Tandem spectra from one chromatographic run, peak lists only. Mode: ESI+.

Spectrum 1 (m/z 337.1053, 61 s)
m/z: 337.104; 103.077; 228.822; 183.108; 188.077; 240.238; 319.067; 225.038; 246.988; 195.057; 176.069; 211.089; 244.900; 109.099; 225.140; 241.944; 316.049; 113.127; 150.059; 295.184; 157.082; 335.130; 277.144; 319.290; 316.378
rel_int: 100; 67; 66; 58; 54; 51; 49; 46; 46; 44; 43; 43; 42; 41; 41; 40; 40; 38; 38; 38; 37; 37; 31; 30; 14

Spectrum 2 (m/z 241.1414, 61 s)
m/z: 219.051; 183.099; 138.967; 198.026; 151.060; 117.049; 165.056; 197.083; 181.058; 181.168; 165.086; 218.042; 183.180; 181.083; 224.117
rel_int: 100; 83; 58; 56; 51; 47; 47; 47; 44; 42; 40; 39; 38; 18; 16

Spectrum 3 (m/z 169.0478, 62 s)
m/z: 169.049; 155.068; 97.991; 141.127; 116.032; 130.013; 140.093; 111.013; 151.077; 127.111; 156.012; 126.003; 125.987; 141.058; 128.953
rel_int: 100; 35; 30; 27; 22; 22; 22; 21; 20; 19; 19; 18; 16; 16; 15

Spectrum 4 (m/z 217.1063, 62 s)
m/z: 217.105; 183.100; 194.982; 193.008; 130.006; 199.102; 201.121; 164.103; 176.947; 184.111; 174.993; 181.115; 162.012; 125.992; 139.049; 171.036; 95.091; 199.128; 123.905; 198.985; 198.023; 125.109; 138.128; 165.066; 176.979; 166.984; 189.127; 125.126
rel_int: 100; 17; 15; 14; 13; 13; 13; 13; 12; 12; 12; 12; 12; 11; 10; 10; 8; 7; 7; 7; 7; 6; 6; 5; 5; 3; 3; 2

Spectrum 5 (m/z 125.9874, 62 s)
m/z: 84.960; 84.980; 102.970; 117.023; 88.933; 106.989; 85.959
rel_int: 100; 36; 32; 29; 25; 24; 14

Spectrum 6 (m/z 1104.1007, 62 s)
m/z: 183.098; 181.053; 688.846; 977.059; 944.019; 338.959; 185.098; 911.527; 182.075; 544.083; 181.083; 1045.535; 921.940; 624.957; 184.102; 851.060; 866.773; 1005.945; 909.449; 667.458; 881.986; 988.182; 182.120; 629.333; 671.103; 746.849; 918.891; 580.871
rel_int: 100; 12; 12; 11; 11; 10; 10; 9; 9; 9; 9; 9; 9; 8; 8; 8; 8; 7; 7; 7; 7; 6; 6; 6; 6; 6; 6; 6

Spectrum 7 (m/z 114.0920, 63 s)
m/z: 114.092; 86.059; 85.068; 110.976; 92.017; 94.982; 87.092; 102.011; 107.981
rel_int: 100; 10; 10; 10; 7; 4; 3; 3; 1

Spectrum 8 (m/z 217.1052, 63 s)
m/z: 217.106; 207.057; 185.084; 160.990; 154.012; 142.081; 182.091; 110.076; 125.985; 191.036; 157.080; 154.954; 194.965; 199.133; 174.962; 183.094; 129.979; 177.066; 194.008; 215.060; 151.023; 114.980
rel_int: 100; 23; 22; 19; 18; 18; 17; 16; 16; 15; 15; 14; 13; 13; 13; 12; 11; 10; 10; 9; 9; 4

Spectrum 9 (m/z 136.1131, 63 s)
m/z: 136.112; 115.962
rel_int: 100; 19

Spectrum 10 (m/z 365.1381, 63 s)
m/z: 365.137; 188.072; 127.039; 321.389; 298.985; 214.891; 183.102; 213.103; 251.091; 202.861; 214.119; 361.217; 217.044; 343.035; 336.049; 250.088; 336.002; 286.115; 234.084; 279.199; 291.048; 333.198; 335.754; 332.131; 335.958; 333.707; 137.071; 342.748
rel_int: 100; 56; 53; 50; 49; 45; 39; 39; 37; 36; 35; 33; 31; 31; 28; 27; 26; 26; 25; 24; 22; 22; 22; 20; 19; 18; 16; 11

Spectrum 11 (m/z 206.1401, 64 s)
m/z: 206.141; 146.060; 188.074; 76.081; 145.052; 159.056; 140.105; 114.974; 141.093; 199.035; 113.059; 92.059; 107.084; 144.085; 188.104; 147.051; 189.079; 188.124; 95.050; 125.989; 187.131; 151.075; 160.995; 111.070; 141.984; 160.112; 170.113
rel_int: 100; 72; 63; 54; 45; 43; 42; 41; 41; 40; 37; 36; 36; 36; 36; 35; 35; 33; 32; 32; 30; 28; 25; 22; 20; 19; 18

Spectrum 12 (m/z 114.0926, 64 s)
m/z: 114.092; 86.059; 108.989; 97.987; 96.994; 97.065
rel_int: 100; 14; 8; 6; 5; 2

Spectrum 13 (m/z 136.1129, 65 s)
m/z: 136.111; 132.964; 128.985; 116.999; 115.970
rel_int: 100; 29; 27; 25; 22

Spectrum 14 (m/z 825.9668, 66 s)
m/z: 825.962; 244.897; 498.910; 429.948; 467.916; 299.920; 341.930; 718.099; 561.928; 636.643; 357.921; 533.997; 579.932; 323.076; 339.887; 401.961; 485.834; 765.390; 266.878; 363.122; 488.896; 667.011; 529.486; 434.943; 577.193; 693.959; 335.907; 337.905
rel_int: 100; 25; 24; 22; 22; 22; 21; 21; 19; 19; 19; 19; 19; 17; 17; 17; 16; 16; 16; 16; 16; 16; 16; 15; 15; 15; 15; 15

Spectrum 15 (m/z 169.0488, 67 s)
m/z: 169.048; 99.115; 107.084; 92.951; 128.019; 151.031; 151.072; 156.995; 152.089; 151.146; 145.996
rel_int: 100; 25; 22; 20; 19; 16; 16; 16; 16; 14; 10

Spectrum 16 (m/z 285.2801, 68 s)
m/z: 285.279; 244.006; 268.294; 213.011; 225.217; 159.052; 215.136; 246.097; 131.050; 168.973; 103.074; 137.117; 157.085; 203.073; 209.188; 261.244; 269.031; 105.079; 164.984; 256.164; 243.230; 199.069; 93.083; 216.200; 110.076; 117.092; 262.010; 113.061
rel_int: 100; 33; 32; 30; 29; 28; 28; 27; 26; 25; 25; 25; 24; 24; 24; 24; 24; 23; 23; 23; 23; 21; 21; 21; 20; 20; 20; 17

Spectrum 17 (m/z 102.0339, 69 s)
m/z: 88.023; 97.030; 79.018; 91.025; 98.028; 100.031; 75.012; 84.959; 81.008; 87.941; 91.883
rel_int: 100; 34; 33; 27; 16; 16; 14; 14; 13; 10; 5

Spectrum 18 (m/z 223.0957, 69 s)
m/z: 223.092; 145.107; 147.065; 119.097; 141.960; 183.114; 123.084; 182.965; 211.824; 205.085; 97.973; 181.096; 209.001; 159.964; 200.977; 201.000; 120.087; 142.967; 203.096; 205.215; 205.058; 206.188; 199.878
rel_int: 100; 51; 48; 47; 46; 45; 43; 42; 39; 39; 37; 36; 36; 35; 33; 32; 31; 30; 25; 25; 20; 17; 5

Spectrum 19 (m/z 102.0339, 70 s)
m/z: 88.023; 79.018; 91.028; 84.960; 97.028; 89.028; 90.023; 91.120; 100.033; 87.896; 87.967; 88.124; 90.920
rel_int: 100; 52; 30; 21; 20; 19; 18; 17; 14; 10; 5; 3; 2

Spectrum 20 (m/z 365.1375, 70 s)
m/z: 158.089; 237.154; 305.249; 157.090; 306.074; 153.094; 251.098; 252.957; 208.998; 269.044; 183.102; 205.092; 263.081; 181.080; 214.993; 274.118; 148.088; 219.057; 323.992; 224.045; 319.021; 338.912; 349.166; 317.207; 360.261; 359.978; 246.844
rel_int: 100; 100; 94; 83; 81; 80; 80; 74; 73; 73; 69; 66; 66; 64; 60; 59; 57; 57; 56; 50; 50; 49; 49; 47; 47; 37; 21

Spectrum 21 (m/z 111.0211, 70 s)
m/z: 99.014; 88.022; 100.031; 101.008; 87.001; 97.032; 88.003; 102.033; 106.036; 83.050; 90.926
rel_int: 100; 89; 88; 88; 80; 79; 77; 72; 64; 59; 41

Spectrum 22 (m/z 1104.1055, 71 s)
m/z: 183.100; 943.990; 693.922; 184.096; 185.118; 183.779; 585.056; 944.997; 773.958; 743.084; 630.506; 938.425; 918.933; 789.997; 167.002; 182.088; 626.166; 873.266; 183.196; 944.036; 984.145; 714.971; 926.326; 181.080; 878.968; 1059.935; 194.074; 353.258
rel_int: 100; 17; 14; 14; 13; 12; 12; 12; 12; 12; 11; 11; 10; 10; 9; 9; 9; 9; 9; 8; 8; 8; 8; 8; 8; 7; 7; 7

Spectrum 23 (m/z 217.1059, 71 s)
m/z: 217.107; 184.022; 199.094; 109.109; 173.017; 186.033; 199.139; 175.996; 178.997; 125.095; 115.040; 157.085; 135.076; 195.065; 174.991; 183.099; 158.971; 107.090; 193.947; 178.098; 89.057; 203.757; 187.101
rel_int: 100; 34; 32; 31; 31; 31; 28; 28; 26; 24; 21; 21; 20; 20; 19; 18; 17; 16; 11; 10; 8; 7; 6

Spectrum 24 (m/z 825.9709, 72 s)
m/z: 825.961; 250.894; 297.967; 183.914; 328.965; 472.931; 451.911; 248.931; 329.951; 336.885; 645.956; 312.099; 596.963; 543.016; 245.894; 663.140; 684.522; 693.901; 613.861; 693.922; 539.913; 297.936; 695.947; 654.589; 752.690; 266.877; 243.895; 432.932
rel_int: 100; 34; 31; 29; 26; 26; 24; 23; 23; 23; 23; 23; 23; 21; 21; 21; 21; 21; 20; 20; 19; 18; 17; 16; 16; 16; 15; 15

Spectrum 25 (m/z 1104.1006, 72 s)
m/z: 183.097; 183.123; 184.101; 182.978; 365.142; 771.369; 182.085; 727.864; 882.866; 829.484; 897.908; 943.962; 737.318; 452.931; 935.075; 1076.906; 676.941; 784.804; 621.097; 789.997; 608.916; 773.062; 935.829; 944.005; 754.007; 634.881; 922.000; 1010.801
rel_int: 100; 27; 26; 19; 19; 17; 16; 15; 14; 14; 14; 14; 13; 13; 13; 13; 12; 12; 12; 12; 12; 12; 12; 12; 11; 11; 10; 10

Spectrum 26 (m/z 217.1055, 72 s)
m/z: 217.107; 186.055; 156.103; 85.100; 199.104; 125.100; 126.970; 156.161; 195.085; 202.008; 199.133; 173.072; 107.044; 171.051; 157.082; 125.989; 213.089; 176.976; 184.102; 201.036
rel_int: 100; 42; 38; 36; 34; 33; 32; 29; 28; 28; 27; 27; 25; 25; 24; 23; 20; 17; 12; 10

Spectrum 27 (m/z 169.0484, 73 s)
m/z: 169.048; 128.955; 133.060; 153.090; 137.040; 107.051; 141.103; 128.021; 120.093; 112.081; 149.964; 126.974; 145.004; 153.021; 113.962; 149.942; 152.030; 148.020; 114.077; 134.942
rel_int: 100; 31; 30; 30; 28; 27; 27; 27; 25; 23; 23; 20; 20; 18; 17; 16; 15; 13; 11; 5

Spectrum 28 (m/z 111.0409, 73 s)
m/z: 111.040; 97.032; 88.023; 87.003; 91.025; 106.017; 102.035; 92.080; 102.049
rel_int: 100; 83; 71; 65; 59; 51; 47; 21; 21

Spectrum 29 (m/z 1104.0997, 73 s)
m/z: 183.098; 166.999; 203.025; 873.448; 1021.943; 181.086; 730.003; 854.995; 1042.930; 840.491; 854.803; 894.096; 937.236; 185.081; 185.099; 248.859; 521.056; 923.173; 1045.972; 477.047; 1101.947; 365.101; 801.906; 833.812; 943.990; 1016.916; 598.919; 711.840
rel_int: 100; 18; 17; 17; 14; 12; 12; 12; 12; 12; 12; 11; 11; 10; 10; 10; 10; 10; 10; 10; 9; 9; 9; 9; 9; 9; 9; 9

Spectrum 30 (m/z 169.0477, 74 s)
m/z: 169.049; 113.046; 137.082; 147.051; 135.079; 137.024; 151.072; 129.019; 148.066; 84.962; 116.973; 125.060; 164.045; 140.994; 105.030; 115.010; 152.959; 141.093; 164.106
rel_int: 100; 23; 22; 22; 21; 17; 17; 16; 16; 15; 15; 15; 14; 8; 6; 6; 6; 4; 3

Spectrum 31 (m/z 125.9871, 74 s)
m/z: 84.959; 99.079; 120.976; 125.989; 107.086; 102.970
rel_int: 100; 52; 47; 45; 41; 33

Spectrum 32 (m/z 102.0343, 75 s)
m/z: 88.024; 79.017; 97.031; 100.036; 91.029; 89.876; 84.960; 92.072; 88.055
rel_int: 100; 66; 24; 22; 21; 18; 15; 10; 3

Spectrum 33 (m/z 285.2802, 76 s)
m/z: 95.090; 183.013; 86.122; 148.035; 117.083; 209.998; 127.147; 89.057; 199.167; 153.053; 187.979; 113.059; 163.149; 269.139; 126.048; 225.253; 85.105; 238.874; 103.075; 116.084; 225.110; 243.007; 175.990; 224.060; 243.271; 168.081; 113.127; 202.900
rel_int: 100; 97; 95; 95; 92; 89; 85; 83; 79; 77; 77; 76; 73; 68; 64; 64; 62; 62; 61; 61; 61; 50; 45; 41; 38; 36; 21; 21

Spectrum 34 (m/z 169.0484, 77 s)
m/z: 169.045; 146.058; 148.054; 150.010; 129.021; 155.021; 109.068; 110.976; 91.063; 123.080; 147.063; 156.031; 128.951; 127.082; 124.953; 146.077
rel_int: 100; 28; 28; 27; 26; 24; 23; 23; 22; 21; 21; 21; 18; 16; 13; 11

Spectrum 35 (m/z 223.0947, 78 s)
m/z: 223.096; 141.958; 141.096; 167.092; 95.087; 150.022; 205.086; 195.032; 182.968; 109.101; 207.080; 122.106; 177.992; 198.968; 165.053; 181.233; 182.986; 187.020; 159.987; 207.100
rel_int: 100; 35; 31; 30; 28; 25; 24; 23; 23; 22; 22; 21; 20; 20; 19; 19; 19; 19; 18; 12

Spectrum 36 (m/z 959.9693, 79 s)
m/z: 959.960; 443.137; 474.304; 687.390; 729.428; 658.899; 582.926; 786.823; 957.984; 183.102; 550.919; 626.231; 854.477; 605.978; 677.957; 858.998; 691.900; 790.786; 751.059; 228.124; 776.103; 807.043; 832.003; 578.863; 583.950; 947.611; 639.418; 746.142
rel_int: 100; 44; 39; 35; 35; 33; 32; 31; 30; 28; 28; 28; 28; 25; 23; 23; 22; 22; 21; 21; 19; 19; 19; 16; 16; 14; 12; 10

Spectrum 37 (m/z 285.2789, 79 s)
m/z: 285.282; 159.997; 205.098; 107.090; 173.074; 113.059; 174.988; 243.004; 277.068; 193.997; 188.148; 264.073; 263.003; 212.073; 263.061; 187.006; 225.074; 111.116; 241.133; 245.077; 221.982; 153.158; 202.991; 173.093; 259.055; 163.083; 251.023; 226.060
rel_int: 100; 48; 44; 38; 38; 36; 35; 34; 34; 32; 32; 31; 31; 30; 29; 29; 29; 28; 28; 28; 27; 25; 23; 19; 18; 18; 16; 16

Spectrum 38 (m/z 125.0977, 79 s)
m/z: 125.097; 84.958; 107.086; 97.991; 114.015; 109.057; 103.870
rel_int: 100; 94; 75; 48; 39; 12; 10

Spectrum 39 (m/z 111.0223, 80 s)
m/z: 100.011; 90.006; 98.958; 97.008; 93.033
rel_int: 100; 97; 90; 85; 72

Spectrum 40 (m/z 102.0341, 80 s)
m/z: 88.023; 79.018; 84.959; 97.026; 100.035; 80.017; 94.967; 83.034
rel_int: 100; 50; 21; 20; 19; 16; 11; 8

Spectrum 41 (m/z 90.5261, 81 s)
m/z: 88.022; 79.019; 79.516; 80.017; 90.524; 80.366
rel_int: 100; 77; 40; 27; 26; 9

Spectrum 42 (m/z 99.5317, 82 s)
m/z: 88.023; 97.034; 79.018; 97.008; 96.007; 88.001
rel_int: 100; 61; 56; 54; 44; 43

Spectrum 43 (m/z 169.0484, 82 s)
m/z: 169.047; 129.030; 110.012; 137.038; 122.022; 123.049; 125.978; 126.974; 87.971; 151.074; 129.055
rel_int: 100; 23; 18; 16; 16; 15; 14; 10; 8; 8; 5

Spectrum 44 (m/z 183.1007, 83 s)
m/z: 183.100; 141.960; 113.965; 159.971; 143.960; 161.970; 140.959; 97.970; 165.087; 99.044; 166.103; 162.032; 113.981; 116.000; 134.051; 159.064; 136.012; 117.983; 125.992; 155.076; 137.096; 138.046; 141.093; 123.051; 163.065; 98.964; 125.067; 98.020
rel_int: 100; 18; 14; 13; 13; 9; 8; 8; 7; 7; 6; 6; 6; 6; 6; 6; 5; 5; 5; 5; 5; 5; 5; 5; 5; 5; 5; 5

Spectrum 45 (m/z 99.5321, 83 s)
m/z: 89.001; 88.023; 77.995; 97.010; 87.003
rel_int: 100; 85; 80; 80; 65

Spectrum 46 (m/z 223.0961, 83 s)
m/z: 223.094; 206.053; 216.970; 154.027; 178.109; 141.960; 160.075; 167.079; 97.049; 195.126; 191.003; 90.970; 159.959; 165.050; 179.077; 97.977; 182.978; 219.021; 114.088
rel_int: 100; 17; 15; 15; 14; 14; 13; 13; 12; 12; 12; 11; 11; 11; 11; 10; 9; 9; 9

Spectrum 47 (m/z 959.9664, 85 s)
m/z: 959.975; 169.037; 755.921; 776.524; 183.096; 367.131; 647.025; 612.891; 564.460; 630.127; 417.088; 700.897; 741.935; 418.894; 785.105; 797.000; 957.998; 439.141; 737.843; 281.138; 442.911; 900.374; 780.695; 677.154; 825.946; 348.936; 595.000; 329.131
rel_int: 100; 46; 45; 43; 40; 40; 39; 38; 36; 35; 35; 35; 34; 33; 33; 33; 33; 32; 32; 31; 31; 30; 29; 28; 28; 26; 26; 25

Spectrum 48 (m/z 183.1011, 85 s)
m/z: 183.100; 141.960; 159.969; 161.970; 143.958; 97.969; 142.969; 165.091; 131.958; 111.129; 164.124; 134.024; 123.044; 151.050; 161.045; 115.977; 127.974; 141.984; 125.987; 166.950; 124.895; 167.012; 125.061; 159.056; 179.999; 109.063; 167.030; 99.973
rel_int: 100; 18; 14; 10; 9; 8; 7; 7; 6; 5; 5; 5; 5; 5; 5; 5; 4; 4; 4; 4; 4; 4; 4; 4; 4; 4; 4; 4

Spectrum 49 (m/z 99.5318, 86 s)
m/z: 79.018; 78.997; 82.012; 88.025
rel_int: 100; 85; 81; 78

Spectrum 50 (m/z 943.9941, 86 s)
m/z: 943.998; 244.084; 570.133; 293.855; 582.897; 350.987; 233.083; 482.982; 333.031; 616.952; 743.980; 789.992; 877.770; 923.461; 508.005; 553.014; 777.079; 663.212; 760.886; 443.895; 279.156; 861.362; 937.748; 565.954; 865.724; 659.001; 726.576; 260.938
rel_int: 100; 13; 12; 12; 12; 11; 11; 11; 10; 10; 10; 10; 9; 9; 9; 9; 9; 9; 8; 8; 7; 7; 7; 7; 7; 6; 6; 6

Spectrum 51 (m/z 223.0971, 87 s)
m/z: 141.961; 183.101; 210.055; 95.050; 185.081; 192.130; 136.926; 139.968; 182.908; 137.122; 182.984; 125.073; 137.064; 181.074; 125.097; 178.005; 198.987; 160.990; 189.127; 209.018; 198.962; 103.075; 162.978; 180.951; 181.932; 207.140
rel_int: 100; 52; 47; 44; 42; 42; 40; 39; 39; 37; 33; 33; 31; 31; 31; 30; 30; 28; 27; 26; 24; 24; 24; 24; 24; 23

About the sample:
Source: Homo sapiens
Instrument: maXis
Extract: ethanol-water (1:1)
Material: phone surface swab
Time: 4 months after first collection (Time2)
Method: maXis Impact, ESI positive
Dataset: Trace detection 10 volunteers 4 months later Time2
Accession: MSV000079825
